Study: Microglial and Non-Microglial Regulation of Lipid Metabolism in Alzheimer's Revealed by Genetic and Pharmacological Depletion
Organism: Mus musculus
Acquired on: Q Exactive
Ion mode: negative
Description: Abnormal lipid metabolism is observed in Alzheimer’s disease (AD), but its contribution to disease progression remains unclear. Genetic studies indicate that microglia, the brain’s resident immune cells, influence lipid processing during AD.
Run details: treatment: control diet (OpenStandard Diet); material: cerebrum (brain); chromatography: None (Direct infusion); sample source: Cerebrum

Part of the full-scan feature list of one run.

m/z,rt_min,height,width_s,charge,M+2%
904.615,0.06,3.4e4,3,-,-
733.484,0.06,3.4e4,2,-,-
906.632,0.06,2.8e4,4,-,-
770.525,0.06,2.1e4,4,-,-
862.606,0.06,2.0e4,3,-,-
818.581,0.06,1.0e4,3,-,-
664.346,0.07,3.4e4,2,-,-
722.450,0.07,3.1e4,3,1,-
878.600,0.07,3.0e4,3,-,-
780.515,0.07,2.0e4,2,-,-
681.471,0.07,2.0e4,3,-,-
575.442,0.07,1.9e4,4,-,-
826.513,0.07,1.8e4,3,-,-
812.537,0.07,1.4e4,3,-,-
576.446,0.07,1.2e4,3,-,-
802.513,0.07,1.2e4,3,-,-
841.499,0.07,1.0e4,3,-,-
958.789,0.07,7.2e3,2,-,-
883.923,0.08,8.2e3,3,-,-
691.943,0.09,1.5e4,3,-,-
786.563,0.09,1.2e4,3,-,-
840.933,0.09,6.7e3,4,-,-
585.471,0.09,6.3e3,9,-,-
585.363,0.12,5.6e4,2,-,-
844.560,0.12,5.6e4,2,1,-
983.811,0.12,5.6e4,2,1,-
719.398,0.12,5.5e4,2,1,-
643.553,0.12,5.5e4,2,1,-
728.559,0.12,5.5e4,2,1,-
685.501,0.12,5.5e4,2,-,-
681.472,0.12,5.4e4,2,-,-
576.953,0.12,5.4e4,2,-,-
748.485,0.12,5.4e4,2,2,-
765.566,0.12,5.4e4,2,1,-
729.527,0.12,5.3e4,2,1,-
761.492,0.12,5.3e4,3,2,-
621.124,0.12,5.1e4,2,-,-
593.286,0.12,5.0e4,2,1,-
716.522,0.12,5.0e4,2,-,-
802.559,0.12,5.0e4,3,1,-
723.262,0.12,5.0e4,2,1,-
808.513,0.12,4.9e4,3,-,-
769.501,0.12,4.9e4,2,-,-
559.295,0.12,4.9e4,2,-,-
795.443,0.12,4.9e4,2,1,-
700.526,0.12,4.8e4,3,1,109
625.942,0.12,4.8e4,2,-,-
641.475,0.12,4.8e4,2,-,-
603.251,0.12,4.7e4,2,-,-
733.486,0.12,4.7e4,2,-,-
723.496,0.12,4.7e4,2,-,-
735.478,0.12,4.7e4,3,2,-
571.348,0.12,4.7e4,2,-,-
886.605,0.12,4.6e4,2,1,-
806.544,0.12,4.5e4,4,-,-
584.950,0.12,4.5e4,3,-,-
975.920,0.12,4.4e4,2,1,-
958.918,0.12,4.4e4,3,-,-
808.929,0.12,4.4e4,2,1,-
691.526,0.12,4.4e4,2,1,-
887.477,0.12,4.4e4,2,-,-
809.517,0.12,4.3e4,3,-,-
617.946,0.12,4.3e4,3,-,-
800.543,0.12,4.3e4,2,-,-
862.652,0.12,4.3e4,2,1,-
892.927,0.12,4.3e4,2,-,-
661.429,0.12,4.2e4,2,-,-
634.337,0.12,4.1e4,2,-,-
699.495,0.12,4.1e4,3,-,-
925.923,0.12,4.1e4,2,2,-
797.529,0.12,4.0e4,2,1,-
641.425,0.12,4.0e4,3,-,-
814.560,0.12,4.0e4,3,-,-
724.484,0.12,4.0e4,3,2,-
908.922,0.12,4.0e4,3,-,-
754.573,0.12,4.0e4,2,-,-
717.939,0.12,3.9e4,3,-,-
632.328,0.12,3.9e4,3,1,-
957.787,0.12,3.9e4,3,-,-
643.446,0.12,3.9e4,2,-,-
683.470,0.12,3.8e4,2,-,-
557.332,0.12,3.8e4,2,-,-
634.947,0.12,3.8e4,3,-,-
613.394,0.12,3.8e4,2,-,-
861.547,0.12,3.8e4,2,-,-
626.950,0.12,3.8e4,3,2,-
759.939,0.12,3.8e4,2,-,-
773.553,0.12,3.8e4,2,-,-
657.533,0.12,3.7e4,3,-,-
860.636,0.12,3.6e4,3,1,-
852.574,0.12,3.6e4,2,-,-
713.271,0.12,3.6e4,3,-,-
697.488,0.12,3.5e4,2,-,-
858.925,0.12,3.5e4,2,2,-
821.540,0.12,3.5e4,3,-,-
860.590,0.12,3.5e4,2,-,-
827.456,0.12,3.4e4,3,-,-
765.308,0.12,3.4e4,2,-,-
758.532,0.12,3.4e4,3,-,-
599.378,0.12,3.4e4,2,-,-
667.943,0.12,3.4e4,2,-,-
587.305,0.12,3.4e4,2,-,-
830.533,0.12,3.4e4,3,-,-
771.393,0.12,3.3e4,2,-,-
598.496,0.12,3.3e4,3,-,-
649.279,0.12,3.3e4,3,-,-
731.238,0.12,3.3e4,3,-,-
585.327,0.12,3.3e4,2,-,-
567.949,0.12,3.3e4,2,-,-
760.986,0.12,3.2e4,3,-,-
660.447,0.12,3.2e4,3,-,-
721.501,0.12,3.2e4,5,-,-
560.453,0.12,3.2e4,2,-,-
832.605,0.12,3.2e4,2,-,-
836.575,0.12,3.1e4,4,-,-
992.920,0.12,3.1e4,2,-,-
580.962,0.12,3.1e4,3,-,-
631.383,0.12,3.1e4,3,-,-
610.450,0.12,3.0e4,2,-,-
650.402,0.12,3.0e4,2,-,-
569.404,0.12,3.0e4,3,-,-
942.923,0.12,3.0e4,2,-,-
786.850,0.12,3.0e4,3,-,-
773.491,0.12,2.9e4,3,2,-
892.531,0.12,2.9e4,4,-,-
892.486,0.12,2.9e4,3,-,-
743.440,0.12,2.9e4,3,-,-
972.833,0.12,2.9e4,3,-,-
842.588,0.12,2.9e4,3,3,-
593.449,0.12,2.8e4,3,-,-
772.485,0.12,2.8e4,3,-,-
650.942,0.12,2.8e4,3,-,-
758.932,0.12,2.8e4,3,-,-
639.321,0.12,2.8e4,3,-,-
854.496,0.12,2.8e4,3,1,-
736.391,0.12,2.8e4,3,-,-
820.561,0.12,2.7e4,2,-,-
767.936,0.12,2.7e4,3,-,-
615.522,0.12,2.7e4,3,-,-
630.266,0.12,2.7e4,4,-,-
638.295,0.12,2.7e4,3,-,-
960.933,0.12,2.6e4,2,-,-
705.455,0.12,2.6e4,2,-,-
790.937,0.12,2.6e4,3,1,-
750.936,0.12,2.6e4,3,-,-
970.937,0.12,2.6e4,2,-,-
825.453,0.12,2.6e4,2,-,-
892.616,0.12,2.6e4,4,-,-
558.954,0.12,2.6e4,2,-,-
573.326,0.12,2.6e4,3,-,-
777.512,0.12,2.6e4,3,-,-
649.386,0.12,2.6e4,3,-,-
684.943,0.12,2.5e4,2,-,-
800.931,0.12,2.5e4,3,-,-
852.841,0.12,2.5e4,3,-,-
653.307,0.12,2.5e4,3,-,-
689.387,0.12,2.4e4,3,-,-
667.323,0.12,2.4e4,3,-,-
694.356,0.12,2.4e4,7,-,-
700.938,0.12,2.4e4,2,-,-
641.537,0.12,2.4e4,2,-,-
868.560,0.12,2.4e4,4,-,-
776.436,0.12,2.4e4,2,2,-
627.410,0.12,2.4e4,3,-,-
556.303,0.12,2.4e4,2,-,-
613.300,0.12,2.3e4,2,-,-
673.553,0.12,2.3e4,4,-,-
782.496,0.12,2.3e4,2,-,-
695.261,0.12,2.3e4,2,-,-
728.010,0.12,2.2e4,4,-,-
841.930,0.12,2.2e4,3,-,-
608.951,0.12,2.2e4,3,-,-
593.128,0.12,2.2e4,2,-,-
579.410,0.12,2.2e4,3,-,-
736.439,0.12,2.2e4,3,-,-
860.939,0.12,2.2e4,3,-,-
749.408,0.12,2.2e4,4,-,-
876.428,0.12,2.2e4,3,-,-
769.392,0.12,2.1e4,4,-,-
941.919,0.12,2.1e4,2,-,-
796.512,0.12,2.1e4,2,-,-
735.579,0.12,2.0e4,3,-,-
991.915,0.12,2.0e4,2,-,-
659.450,0.12,2.0e4,2,-,-
666.342,0.12,2.0e4,4,-,-
688.391,0.12,2.0e4,3,-,-
846.526,0.12,2.0e4,3,-,-
651.386,0.12,2.0e4,3,-,-
830.590,0.12,2.0e4,4,-,-
624.953,0.12,2.0e4,3,3,-
909.423,0.12,2.0e4,5,-,-
641.317,0.12,2.0e4,3,-,-
680.955,0.12,2.0e4,3,-,-
676.441,0.12,1.9e4,3,-,-
741.941,0.12,1.9e4,2,-,-
601.951,0.12,1.9e4,4,-,-
820.851,0.12,1.9e4,3,-,-
613.279,0.12,1.9e4,3,-,-
990.922,0.12,1.9e4,3,-,-
708.937,0.12,1.9e4,3,-,-
